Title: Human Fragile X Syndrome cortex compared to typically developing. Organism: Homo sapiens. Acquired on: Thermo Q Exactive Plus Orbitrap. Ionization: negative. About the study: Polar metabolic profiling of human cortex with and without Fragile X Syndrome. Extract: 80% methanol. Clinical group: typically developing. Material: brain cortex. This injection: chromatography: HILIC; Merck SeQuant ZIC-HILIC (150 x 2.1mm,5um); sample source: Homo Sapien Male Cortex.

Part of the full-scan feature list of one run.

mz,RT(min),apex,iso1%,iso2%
173.042,7.14,4.4e4,-,-
256.059,7.17,1.3e5,-,-
222.098,7.17,1.1e5,-,-
90.970,7.17,8.0e4,-,-
283.078,7.17,6.7e4,-,-
245.125,7.17,6.7e4,-,-
292.073,7.17,6.0e4,-,-
213.186,7.17,5.0e4,-,-
258.057,7.17,4.6e4,-,-
171.077,7.19,3.6e5,8,-
172.957,7.19,2.1e5,-,-
293.069,7.19,1.8e5,-,-
114.018,7.19,1.0e5,-,-
426.173,7.19,1.0e5,15,-
420.174,7.19,8.0e4,-,-
89.020,7.21,1.2e5,-,-
134.046,7.21,1.2e5,-,-
124.006,7.21,4.9e4,-,-
405.096,7.21,4.8e4,-,-
89.050,7.21,4.3e4,-,-
175.115,7.21,4.2e4,-,-
135.038,7.21,4.1e4,-,-
167.013,7.24,1.7e5,-,-
107.035,7.24,1.7e5,-,-
132.056,7.24,1.3e5,-,-
157.051,7.24,5.2e4,-,-
355.136,7.24,4.6e4,-,-
118.040,7.24,4.6e4,-,-
105.045,7.24,4.4e4,-,-
356.120,7.26,3.1e5,14,-
272.173,7.26,1.8e5,-,-
205.028,7.26,7.4e4,-,-
91.029,7.26,6.5e4,-,-
148.051,7.26,5.5e4,-,-
135.022,7.26,5.3e4,-,-
198.954,7.26,4.9e4,-,-
121.050,7.26,4.3e4,-,-
331.555,7.27,5.1e4,-,-
135.023,7.29,1.6e5,-,-
173.092,7.29,8.0e4,-,-
164.038,7.31,1.0e5,-,-
320.080,7.31,7.5e4,-,-
135.012,7.31,6.6e4,-,-
134.977,7.31,6.2e4,-,-
277.032,7.31,5.5e4,-,-
130.050,7.31,4.6e4,-,-
293.050,7.31,4.3e4,-,-
361.007,7.31,1.1e5,-,-
315.985,7.31,4.2e4,-,-
135.024,7.33,2.1e5,-,-
327.057,7.33,1.5e5,-,-
334.992,7.33,8.1e4,-,-
233.047,7.33,6.8e4,-,-
313.024,7.36,8.5e4,-,-
74.992,7.36,7.9e4,-,-
145.051,7.36,6.2e4,-,-
244.167,7.38,4.6e5,12,-
572.081,7.38,3.8e5,20,-
239.003,7.38,3.4e5,3,-
71.012,7.38,1.6e5,-,-
316.981,7.38,1.4e5,-,-
238.007,7.38,7.7e4,-,-
253.093,7.38,7.3e4,-,-
120.056,7.38,6.1e4,-,-
162.957,7.38,5.6e4,-,-
130.040,7.38,4.5e4,-,-
157.051,7.38,4.5e4,-,-
188.544,7.38,4.2e4,-,-
378.098,7.41,4.5e5,-,-
278.057,7.41,2.8e5,-,-
315.094,7.41,2.5e5,17,-
245.060,7.41,2.3e5,-,-
89.020,7.41,1.4e5,-,-
357.050,7.41,9.2e4,-,-
931.496,7.41,5.7e4,91,-
118.040,7.41,4.6e4,-,-
117.018,7.43,3.1e5,-,-
113.023,7.43,2.2e5,-,-
283.030,7.43,1.4e5,-,-
141.091,7.43,5.1e4,-,-
245.059,7.45,2.5e5,11,6
135.024,7.45,2.0e5,-,-
287.052,7.45,7.8e4,-,-
379.101,7.45,7.6e4,-,-
332.125,7.45,6.6e4,-,-
303.058,7.48,4.2e5,10,-
245.033,7.48,8.0e4,-,-
113.054,7.48,6.2e4,-,-
433.093,7.48,4.9e4,-,-
366.109,7.48,3.9e5,-,-
346.056,7.48,1.9e5,13,-
359.048,7.48,7.4e4,-,-
431.099,7.48,6.2e4,-,-
201.087,7.50,2.3e5,-,-
78.958,7.50,1.2e5,-,-
435.054,7.50,8.8e4,15,-
277.074,7.50,7.5e4,-,-
158.045,7.50,7.4e4,-,-
373.111,7.50,6.6e4,-,-
379.069,7.50,4.7e4,-,-
377.059,7.50,4.4e4,-,-
267.025,7.51,7.8e4,-,-
263.071,7.53,3.3e5,-,-
152.995,7.53,3.2e5,-,-
357.032,7.53,1.4e5,16,-
396.120,7.53,1.1e5,-,-
124.014,7.53,1.1e5,-,-
84.044,7.53,9.7e4,-,-
185.154,7.53,5.9e4,-,-
361.059,7.53,4.9e4,-,-
189.002,7.55,1.6e5,-,-
133.013,7.55,5.8e4,-,-
354.093,7.55,5.6e4,-,-
168.018,7.57,2.8e5,-,-
211.001,7.57,2.5e5,-,-
305.045,7.57,7.7e4,-,-
166.012,7.57,5.9e4,-,-
153.091,7.57,5.8e4,-,-
89.030,7.57,4.4e4,-,-
435.108,7.58,4.8e4,-,-
353.090,7.60,4.2e5,-,-
397.116,7.60,3.7e5,16,-
101.023,7.60,3.1e5,-,-
277.086,7.60,1.8e5,-,-
420.083,7.60,1.1e5,-,-
89.020,7.60,1.1e5,-,-
165.019,7.60,8.2e4,-,-
163.024,7.60,7.5e4,-,-
78.966,7.60,6.5e4,-,-
307.067,7.60,6.3e4,-,-
317.109,7.60,4.8e4,-,-
300.076,7.60,4.4e4,-,-
320.092,7.60,1.5e5,17,-
352.094,7.60,1.1e5,-,-
400.122,7.60,8.0e4,-,-
345.104,7.60,7.7e4,-,-
120.011,7.62,3.6e5,-,-
121.028,7.62,3.2e5,-,-
203.053,7.62,3.2e5,-,-
268.105,7.62,1.8e5,11,-
233.097,7.62,1.2e5,-,-
301.061,7.62,9.5e4,-,-
363.074,7.62,9.0e4,-,-
302.092,7.62,8.8e4,-,-
333.142,7.62,8.1e4,-,-
180.059,7.62,7.0e4,-,-
327.141,7.62,6.5e4,-,-
462.129,7.62,6.5e4,-,-
121.050,7.62,5.0e4,-,-
442.120,7.62,4.2e4,-,-
434.134,7.63,7.7e4,-,-
107.035,7.65,2.2e5,-,-
177.040,7.65,1.1e5,-,-
333.069,7.65,8.4e4,-,-
162.022,7.65,5.2e4,-,-
375.115,7.65,5.2e4,-,-
190.071,7.65,4.6e4,-,-
296.952,7.65,1.3e5,-,-
363.023,7.65,1.0e5,-,-
343.136,7.65,8.5e4,-,-
118.050,7.67,2.0e5,-,-
296.942,7.67,8.5e4,-,-
274.124,7.67,4.9e4,-,-
219.027,7.67,4.2e4,-,-
206.071,7.67,4.1e4,-,-
298.947,7.68,6.6e4,-,-
279.048,7.68,4.4e4,-,-
163.060,7.69,3.2e5,-,-
143.107,7.69,2.5e5,-,-
228.099,7.69,6.8e4,-,-
159.102,7.69,5.7e4,-,-
476.127,7.69,5.4e4,-,-
209.909,7.69,4.3e4,-,-
273.121,7.70,2.5e5,-,-
381.085,7.70,1.0e5,-,-
561.202,7.70,5.1e4,-,-
258.157,7.70,5.0e4,-,-
259.816,7.70,4.5e4,-,-
255.822,7.72,1.3e5,-,-
438.175,7.72,1.2e5,-,-
80.964,7.72,1.1e5,-,-
115.039,7.72,8.7e4,-,-
223.028,7.72,4.9e4,-,-
344.110,7.72,5.6e4,-,-
78.958,7.74,3.2e5,-,-
145.051,7.74,1.3e5,-,-
181.063,7.74,1.2e5,-,-
257.819,7.74,1.1e5,-,-
212.056,7.74,9.9e4,-,-
239.030,7.74,6.4e4,-,-
208.934,7.74,5.4e4,-,-
141.091,7.74,4.8e4,-,-
82.040,7.74,4.2e4,-,-
192.988,7.74,4.2e4,-,-
220.048,7.77,3.2e5,-,-
74.992,7.77,6.8e4,-,-
203.086,7.77,5.7e4,-,-
103.998,7.77,4.4e4,-,-
206.049,7.77,4.4e4,-,-
383.052,7.77,4.4e4,-,-
189.087,7.79,1.6e5,-,-
245.125,7.79,1.6e5,11,27
165.032,7.79,6.5e4,-,-
110.975,7.79,6.3e4,-,-
165.045,7.79,5.4e4,-,-
498.164,7.79,2.0e5,21,-
284.049,7.79,1.4e5,-,-
267.035,7.79,5.2e4,-,-
71.012,7.81,2.5e5,-,-
201.801,7.81,2.5e5,-,-
207.068,7.81,1.5e5,-,-
158.846,7.81,1.1e5,-,-
766.109,7.81,1.1e5,29,-
89.020,7.81,1.1e5,-,-
193.815,7.81,1.0e5,-,-
279.089,7.81,8.4e4,-,-
497.168,7.81,5.4e4,-,-
198.808,7.81,5.2e4,-,-
326.065,7.82,2.7e5,14,43
416.179,7.82,4.6e4,-,-
134.894,7.84,1.6e5,-,-
288.993,7.84,8.0e4,-,-
165.047,7.84,7.2e4,-,-
221.050,7.84,6.9e4,-,-
366.058,7.84,6.4e4,-,-
486.221,7.84,5.7e4,-,-
100.039,7.84,5.3e4,-,-
88.996,7.84,4.4e4,-,-
227.103,7.84,4.2e4,-,-
617.206,7.84,4.8e4,32,-
213.088,7.86,4.4e5,11,-
185.012,7.86,4.2e5,-,-
309.076,7.86,3.1e5,11,-
147.029,7.86,2.5e5,-,-
285.062,7.86,2.3e5,-,-
565.202,7.86,1.6e5,22,-
191.055,7.86,1.5e5,-,-
170.832,7.86,1.4e5,-,-
262.996,7.86,7.6e4,-,-
201.124,7.86,5.4e4,-,-
141.091,7.86,4.4e4,-,-
360.087,7.87,1.4e5,-,-
382.551,7.88,1.5e5,-,-
109.040,7.88,1.5e5,-,-
335.065,7.88,1.4e5,16,-
94.924,7.88,1.1e5,-,-
112.987,7.88,1.0e5,-,-
245.078,7.88,8.9e4,-,-
220.082,7.88,7.6e4,-,-
245.056,7.88,6.8e4,-,-
260.998,7.88,6.8e4,-,-
98.060,7.88,6.6e4,-,-
253.131,7.88,5.2e4,-,-
245.055,7.88,4.8e4,-,-
330.142,7.88,4.3e4,-,-
261.055,7.89,1.3e5,-,-
240.080,7.89,1.1e5,13,-
254.698,7.89,4.9e4,-,-
448.171,7.89,4.4e4,-,-
131.045,7.91,4.4e5,-,-
188.067,7.91,2.3e5,-,-
80.915,7.91,2.1e5,-,-
78.918,7.91,2.0e5,-,-
318.131,7.91,1.3e5,-,-
168.835,7.91,1.1e5,-,-
83.013,7.91,1.0e5,-,-
300.130,7.91,8.3e4,-,-
321.002,7.91,7.8e4,-,-
261.120,7.91,5.4e4,-,-
290.991,7.91,7.6e4,-,-
231.110,7.91,7.6e4,-,-
227.067,7.91,4.4e4,-,-
259.105,7.93,4.5e5,-,-
146.045,7.93,3.2e5,-,-
111.008,7.93,3.2e5,-,-
170.045,7.93,2.3e5,-,-
456.141,7.93,2.0e5,-,-
308.116,7.93,1.4e5,18,-
174.012,7.93,1.3e5,-,-
144.001,7.93,9.5e4,-,-
292.085,7.93,7.0e4,-,-
174.040,7.93,5.0e4,-,-
130.022,7.93,4.3e4,-,-
318.109,7.94,1.7e5,-,-
264.055,7.94,1.4e5,-,-
313.041,7.94,1.2e5,-,-
364.136,7.94,9.7e4,-,-
320.101,7.94,4.9e4,-,-
191.019,7.96,4.7e5,-,-
487.148,7.96,4.0e5,22,-
71.012,7.96,3.4e5,-,-
85.028,7.96,2.5e5,-,-
257.099,7.96,2.3e5,17,-
92.927,7.96,1.4e5,-,-
221.066,7.96,1.1e5,-,-
336.111,7.96,7.7e4,-,-
72.008,7.96,7.6e4,-,-
217.119,7.96,7.0e4,-,-
230.019,7.96,6.9e4,-,-
231.110,7.96,5.9e4,-,-
140.071,7.96,4.8e4,-,-
806.279,7.96,4.2e4,-,-
265.074,7.96,4.1e4,-,-
289.116,7.96,1.1e5,-,-
343.051,7.96,7.7e4,-,-
232.083,7.96,7.7e4,-,-
319.005,7.96,7.0e4,-,-
366.121,7.96,6.8e4,-,-
311.038,7.96,6.4e4,-,-
366.048,7.96,4.7e4,-,-
276.057,7.98,4.6e5,-,-
226.012,7.98,4.1e5,-,-
131.034,7.98,2.9e5,-,-
319.099,7.98,2.6e5,-,-
172.009,7.98,2.4e5,-,-
155.058,7.98,1.5e5,-,-
228.064,7.98,1.3e5,-,-
375.154,7.98,1.3e5,28,-
486.152,7.98,1.2e5,-,-
394.147,7.98,1.2e5,15,-
147.040,7.98,1.1e5,-,-
217.037,7.98,1.1e5,-,-
346.137,7.98,1.1e5,-,-
206.030,7.98,9.6e4,-,-
124.987,7.98,9.6e4,-,-
190.035,7.98,8.9e4,-,-
345.142,7.98,8.7e4,-,-
603.159,7.98,8.7e4,-,-
143.070,7.98,7.8e4,-,-
246.057,7.98,7.7e4,-,-
187.061,7.98,7.3e4,-,-
260.108,7.98,5.1e4,-,-
162.059,7.98,4.9e4,-,-
246.956,7.98,4.9e4,-,-
332.110,7.98,4.6e4,-,-
258.062,7.98,4.5e4,-,-
170.997,7.98,4.3e4,-,-
396.120,7.98,1.8e5,-,-
241.072,7.98,5.7e4,-,-
93.044,8.00,3.2e5,-,-
228.000,8.00,2.7e5,-,-
411.165,8.00,2.4e5,16,-
549.176,8.00,1.8e5,20,41
228.009,8.00,1.7e5,-,-
181.026,8.00,1.6e5,-,-
239.016,8.00,1.5e5,-,-
98.966,8.00,1.3e5,-,-
365.051,8.00,1.2e5,-,-
243.027,8.00,1.1e5,-,-
136.051,8.00,1.1e5,-,-
213.017,8.00,8.7e4,-,-
168.042,8.00,7.7e4,-,-
204.033,8.00,5.4e4,-,-
376.147,8.00,4.6e4,-,-
226.048,8.01,4.2e5,8,-
346.127,8.01,1.8e5,-,-
428.109,8.01,1.8e5,16,-
258.065,8.01,5.8e4,-,-
576.031,8.01,5.1e4,-,-
300.099,8.01,4.9e4,-,-
152.995,8.03,3.0e5,-,-
110.071,8.03,2.2e5,-,-
137.035,8.03,1.5e5,-,-
112.987,8.03,1.3e5,-,-
306.100,8.03,1.2e5,-,-
125.000,8.03,1.2e5,-,-
167.011,8.03,7.4e4,-,-
116.034,8.03,6.6e4,-,-
349.072,8.03,5.5e4,-,-
300.085,8.03,5.3e4,-,-
279.102,8.03,5.1e4,-,-
136.891,8.03,5.0e4,-,-
322.095,8.03,4.7e4,-,-
303.104,8.03,4.6e4,-,-
227.015,8.03,4.2e4,-,-
316.126,8.03,4.1e4,-,-
132.867,8.05,4.4e5,-,-
96.968,8.05,4.2e5,-,-
210.982,8.05,2.4e5,-,-
347.075,8.05,1.6e5,-,-
187.108,8.05,1.5e5,-,-
89.020,8.05,1.5e5,-,-
680.245,8.05,1.3e5,30,33
229.997,8.05,1.1e5,-,-
556.209,8.05,1.1e5,15,-
165.018,8.05,1.1e5,-,-
211.001,8.05,9.8e4,-,-
283.030,8.05,8.4e4,-,-
317.112,8.05,8.1e4,-,-
158.081,8.05,7.9e4,-,-
293.010,8.05,6.7e4,-,-
698.079,8.05,6.5e4,-,-
247.955,8.05,5.7e4,-,-
188.008,8.05,5.3e4,-,-
396.046,8.05,5.1e4,-,-
302.101,8.05,2.6e5,-,-
295.073,8.05,1.3e5,-,-
423.142,8.05,1.1e5,15,30
168.035,8.07,3.5e5,-,-
104.034,8.07,1.6e5,-,-
